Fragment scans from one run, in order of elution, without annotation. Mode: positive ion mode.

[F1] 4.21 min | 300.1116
trace [<5%]:
213.093
minor [5-20%]:
184.092, 212.089, 269.087, 286.095
dominant [>50%]:
268.083

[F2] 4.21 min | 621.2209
trace [<5%]:
324.100, 331.944, 393.963, 413.972, 415.966, 455.982, 541.006
minor [5-20%]:
323.098, 475.990, 477.986, 558.015
major [20-50%]:
540.005
dominant [>50%]:
322.095

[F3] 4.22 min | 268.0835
trace [<5%]:
196.091, 240.087
minor [5-20%]:
185.096, 213.093
dominant [>50%]:
184.092, 212.090, 268.083

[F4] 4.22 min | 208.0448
major [20-50%]:
70.948, 150.041, 197.039
dominant [>50%]:
184.094

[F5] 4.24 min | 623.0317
trace [<5%]:
289.932, 353.948, 457.979
minor [5-20%]:
323.099, 331.944, 351.952, 393.964, 413.971, 415.968, 455.983, 475.990, 541.007
major [20-50%]:
322.095, 477.985, 558.016
dominant [>50%]:
540.004, 623.032

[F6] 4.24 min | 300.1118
trace [<5%]:
287.100
minor [5-20%]:
184.092, 212.090, 269.088, 286.096
dominant [>50%]:
268.083

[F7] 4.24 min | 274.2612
trace [<5%]:
70.031, 71.052, 91.025, 102.063, 105.040, 117.041, 129.044, 191.068, 193.085, 203.068, 205.086, 212.217, 218.090, 233.116, 257.256
minor [5-20%]:
88.046, 106.057, 230.233, 256.249
dominant [>50%]:
274.261

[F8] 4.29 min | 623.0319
trace [<5%]:
125.965, 269.924, 287.936, 290.915, 329.949, 333.941, 353.946, 373.958, 391.967, 395.961, 478.984
minor [5-20%]:
289.932, 331.944, 351.952, 413.971, 415.966, 455.983, 457.979, 475.991, 541.005
major [20-50%]:
393.964, 477.986, 558.015
dominant [>50%]:
540.004, 623.031

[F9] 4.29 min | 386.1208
trace [<5%]:
92.017, 108.017, 147.068, 153.054, 214.067, 216.080, 232.108, 321.141
minor [5-20%]:
106.037, 155.988, 157.025, 202.081, 215.076, 293.059, 305.116, 320.141
major [20-50%]:
230.099, 231.108, 386.120
dominant [>50%]:
229.092

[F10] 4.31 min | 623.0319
trace [<5%]:
269.923, 287.936, 290.914, 329.948, 353.947, 373.955, 395.960, 478.982
minor [5-20%]:
289.931, 331.944, 351.951, 413.971, 415.968, 455.983, 457.979, 475.990, 541.006
major [20-50%]:
393.964, 477.985, 558.016
dominant [>50%]:
540.004, 623.032

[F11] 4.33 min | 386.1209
trace [<5%]:
155.989
minor [5-20%]:
106.038, 215.073, 232.110, 320.134
major [20-50%]:
230.098, 231.108, 386.123
dominant [>50%]:
229.092

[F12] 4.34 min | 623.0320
trace [<5%]:
329.946, 353.948, 395.959, 478.985
minor [5-20%]:
289.931, 331.945, 351.952, 413.971, 415.966, 455.983, 457.979, 475.989, 541.008
major [20-50%]:
393.964, 477.986, 558.015
dominant [>50%]:
540.004, 623.032

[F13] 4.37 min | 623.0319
trace [<5%]:
269.923, 290.915, 353.946, 373.957, 559.020
minor [5-20%]:
289.932, 331.944, 351.951, 393.964, 413.971, 415.966, 455.984, 457.979, 475.990, 541.008
major [20-50%]:
477.985, 558.015
dominant [>50%]:
540.004, 623.032

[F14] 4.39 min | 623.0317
trace [<5%]:
125.966, 329.949, 333.939, 353.947, 478.988
minor [5-20%]:
289.931, 331.945, 351.952, 393.963, 413.971, 415.966, 455.983, 457.978, 475.989, 541.007
major [20-50%]:
477.986, 558.015
dominant [>50%]:
540.004, 623.032

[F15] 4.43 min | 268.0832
trace [<5%]:
156.058, 196.093, 240.087
minor [5-20%]:
185.096, 213.093
dominant [>50%]:
184.092, 212.090, 268.083

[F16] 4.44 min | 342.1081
trace [<5%]:
212.090, 276.076, 280.053, 294.090, 298.066, 316.076, 319.087, 327.073, 340.117
minor [5-20%]:
269.087, 286.095, 333.103, 334.086
major [20-50%]:
314.075, 328.091, 342.107
dominant [>50%]:
268.084

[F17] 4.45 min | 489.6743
trace [<5%]:
329.095, 334.105, 344.105, 388.101
minor [5-20%]:
268.084, 314.076, 319.087, 343.111, 489.674
major [20-50%]:
328.092, 333.103
dominant [>50%]:
342.108

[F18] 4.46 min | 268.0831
trace [<5%]:
156.058, 196.094, 240.086
minor [5-20%]:
185.096, 213.093
dominant [>50%]:
184.092, 212.090, 268.083

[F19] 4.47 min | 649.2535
trace [<5%]:
328.092, 338.117, 490.176
minor [5-20%]:
333.103, 342.108, 489.674
major [20-50%]:
337.114
dominant [>50%]:
336.112

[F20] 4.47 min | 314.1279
trace [<5%]:
213.093, 270.090
minor [5-20%]:
184.092, 212.090, 286.095
major [20-50%]:
269.087
dominant [>50%]:
268.084

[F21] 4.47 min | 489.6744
trace [<5%]:
305.070, 329.095, 334.104, 344.105, 388.100
minor [5-20%]:
268.083, 314.076, 319.087, 343.111, 489.674
major [20-50%]:
328.092, 333.103
dominant [>50%]:
342.108

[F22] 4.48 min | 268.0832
trace [<5%]:
156.058, 196.093, 240.087
minor [5-20%]:
185.096, 213.093
dominant [>50%]:
184.092, 212.090, 268.083

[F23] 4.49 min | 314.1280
trace [<5%]:
184.092
minor [5-20%]:
212.090, 269.087, 286.095
dominant [>50%]:
268.084

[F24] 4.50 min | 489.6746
trace [<5%]:
329.095, 334.105, 344.105, 388.099
minor [5-20%]:
268.084, 314.075, 319.088, 343.110, 489.675
major [20-50%]:
328.092, 333.103
dominant [>50%]:
342.108

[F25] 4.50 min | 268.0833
trace [<5%]:
156.060, 196.093, 240.086
minor [5-20%]:
185.096, 213.093
dominant [>50%]:
184.092, 212.090, 268.083

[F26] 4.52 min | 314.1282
trace [<5%]:
184.093, 270.090
minor [5-20%]:
212.090, 269.087, 286.096
dominant [>50%]:
268.083

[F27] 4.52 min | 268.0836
trace [<5%]:
156.058, 169.067, 196.092, 240.086
minor [5-20%]:
185.096, 213.094
dominant [>50%]:
184.092, 212.090, 268.083

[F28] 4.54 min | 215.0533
major [20-50%]:
102.979, 190.067, 190.106
dominant [>50%]:
162.068, 184.090, 212.090

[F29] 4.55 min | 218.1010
minor [5-20%]:
162.069, 218.098
major [20-50%]:
185.096
dominant [>50%]:
184.094, 212.088

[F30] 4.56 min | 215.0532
dominant [>50%]:
212.090

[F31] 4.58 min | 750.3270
trace [<5%]:
439.188
minor [5-20%]:
337.116, 437.186, 438.190
dominant [>50%]:
336.111

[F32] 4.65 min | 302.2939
trace [<5%]:
269.092
minor [5-20%]:
88.045, 102.063, 106.058, 284.281, 285.284
dominant [>50%]:
302.293

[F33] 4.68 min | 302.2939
trace [<5%]:
84.928, 130.976
minor [5-20%]:
88.045, 106.058, 268.081, 284.285
dominant [>50%]:
302.294

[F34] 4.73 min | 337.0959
minor [5-20%]:
80.915, 151.090, 256.249
dominant [>50%]:
308.078

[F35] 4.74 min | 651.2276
trace [<5%]:
339.100
minor [5-20%]:
338.099
dominant [>50%]:
336.110, 337.097

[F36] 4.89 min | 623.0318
trace [<5%]:
125.966, 269.923, 287.935, 290.916, 329.947, 333.940, 373.956, 395.959
minor [5-20%]:
289.931, 331.944, 351.951, 393.964, 413.972, 415.966, 455.983, 457.980, 475.990, 541.007
major [20-50%]:
477.985, 558.015
dominant [>50%]:
540.004, 623.032

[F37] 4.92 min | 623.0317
trace [<5%]:
125.966, 269.923, 287.936, 290.915, 291.926, 353.948, 373.958, 559.019
minor [5-20%]:
289.932, 331.945, 351.952, 393.964, 413.971, 415.967, 455.983, 457.980, 541.007
major [20-50%]:
475.989, 477.985, 558.016
dominant [>50%]:
540.005, 623.032

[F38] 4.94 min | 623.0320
trace [<5%]:
269.923, 287.935, 290.915, 291.928, 333.939, 353.948, 373.956, 395.960
minor [5-20%]:
289.932, 331.944, 351.952, 393.964, 413.971, 415.966, 455.983, 457.981, 475.990, 541.009
major [20-50%]:
477.986, 558.016
dominant [>50%]:
540.004, 623.032

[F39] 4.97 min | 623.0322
trace [<5%]:
269.924, 287.935, 395.959, 478.982
minor [5-20%]:
289.930, 331.944, 351.951, 393.964, 413.970, 415.966, 455.983, 457.979, 475.990, 541.006
major [20-50%]:
477.986, 558.015
dominant [>50%]:
540.005, 623.032

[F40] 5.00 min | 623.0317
trace [<5%]:
125.966, 269.923, 287.935, 290.915, 291.928, 333.939, 353.948, 373.957
minor [5-20%]:
289.931, 331.945, 351.951, 413.972, 415.967, 455.984, 457.980, 541.007
major [20-50%]:
393.963, 475.990, 477.986, 558.016
dominant [>50%]:
540.004, 623.032

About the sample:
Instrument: impact HD
Preparation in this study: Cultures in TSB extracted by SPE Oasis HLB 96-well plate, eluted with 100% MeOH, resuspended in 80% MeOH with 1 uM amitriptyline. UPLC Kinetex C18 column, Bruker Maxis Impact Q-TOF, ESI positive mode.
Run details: run type: pooled QC
Dataset: Human Skin Microbiome Isolates
Repository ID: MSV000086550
